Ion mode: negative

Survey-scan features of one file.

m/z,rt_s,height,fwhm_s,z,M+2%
235.115,257,1.0e2,4,-,-
696.141,257,5.9e1,3,-,-
267.086,259,6.0e1,3,-,-
623.154,260,2.3e2,3,1,-
739.198,262,9.3e1,4,-,-
753.214,262,1.6e2,4,1,-
739.205,262,6.9e1,6,-,-
475.165,263,9.4e1,4,-,-
385.181,263,5.7e1,3,-,-
402.082,264,5.5e2,4,1,9
419.130,266,5.5e1,3,-,-
813.307,268,1.5e2,3,-,-
797.316,268,1.5e2,3,-,-
798.308,268,6.0e1,3,-,-
477.034,271,4.5e3,2,-,-
446.033,271,1.7e3,4,-,-
478.052,271,1.5e3,5,-,-
447.042,271,1.2e3,4,-,-
479.053,271,1.1e3,4,-,-
480.058,271,8.5e2,4,1,13
509.047,271,2.1e2,4,-,-
575.973,271,1.9e2,4,1,22
955.121,271,1.6e2,2,-,-
1008.031,271,1.3e2,3,-,-
557.015,271,9.5e1,2,-,-
979.081,271,8.9e1,2,-,-
525.044,271,6.5e1,4,-,-
448.060,271,1.6e3,2,1,18
956.140,271,7.9e1,3,-,-
466.066,272,7.5e1,3,-,-
464.065,272,4.1e2,4,-,-
739.196,273,6.0e1,3,-,-
510.050,273,8.8e1,6,-,-
431.184,274,4.6e2,2,1,-
530.105,274,1.4e2,4,-,-
578.149,277,1.8e3,4,1,7
676.063,277,2.9e2,4,-,-
677.070,277,2.5e2,3,-,-
1155.308,277,1.7e2,3,-,-
640.141,277,7.8e1,4,-,-
116.926,277,5.5e1,20,-,-
577.135,277,5.2e3,3,-,-
678.087,277,7.6e1,5,-,-
679.077,277,5.5e1,3,-,-
385.109,279,2.0e2,4,-,-
565.184,280,2.1e2,4,-,-
611.184,280,1.1e2,4,-,-
267.067,280,7.3e1,3,-,-
403.134,280,5.4e1,3,-,-
607.159,281,1.5e2,4,-,-
521.194,282,2.1e2,4,1,-
359.147,282,8.1e1,2,-,-
329.136,282,1.5e2,3,-,-
454.015,285,7.0e1,3,1,-
717.266,287,6.1e1,7,-,-
594.083,288,6.0e2,3,1,15
341.115,288,3.7e2,4,1,-
533.156,288,1.1e2,4,-,-
463.141,288,6.8e1,3,-,-
389.121,289,2.4e2,3,1,-
505.129,289,7.3e1,3,-,-
562.048,289,7.0e1,4,-,-
604.047,289,5.7e1,3,-,-
510.186,292,5.5e1,6,-,-
565.182,292,5.5e1,2,-,-
483.989,293,2.1e2,3,-,-
223.035,294,2.4e3,3,-,-
732.047,294,2.2e3,4,1,20
164.040,294,9.0e2,8,-,-
703.096,294,5.7e2,5,1,10
149.022,294,2.1e2,5,-,-
702.115,294,1.4e2,3,-,-
309.100,294,1.2e2,4,-,-
737.059,294,1.1e2,4,-,-
209.041,294,9.0e1,5,-,-
339.066,294,1.5e3,3,1,-
679.137,294,9.3e2,5,1,-
224.060,294,8.7e2,5,-,-
438.989,294,4.5e2,5,1,12
179.067,294,4.3e2,5,1,-
731.046,294,3.4e2,9,-,-
223.412,294,3.3e2,3,-,-
701.121,294,3.2e2,3,-,-
222.051,294,2.5e2,4,-,-
517.129,294,2.4e2,9,1,-
165.051,294,1.7e2,4,-,-
1073.137,294,1.7e2,4,1,65
223.509,294,1.5e2,3,-,-
717.084,294,1.4e2,3,-,-
649.167,294,1.3e2,5,-,-
338.062,294,1.2e2,2,-,-
1070.119,294,1.1e2,5,-,-
239.056,294,9.4e1,3,-,-
728.053,294,9.2e1,4,1,-
1057.166,294,8.4e1,2,-,-
207.026,294,6.9e1,4,-,-
729.067,294,6.7e1,3,-,-
719.081,294,6.0e1,3,-,-
1017.200,294,5.8e1,3,-,-
741.058,294,5.8e1,4,-,-
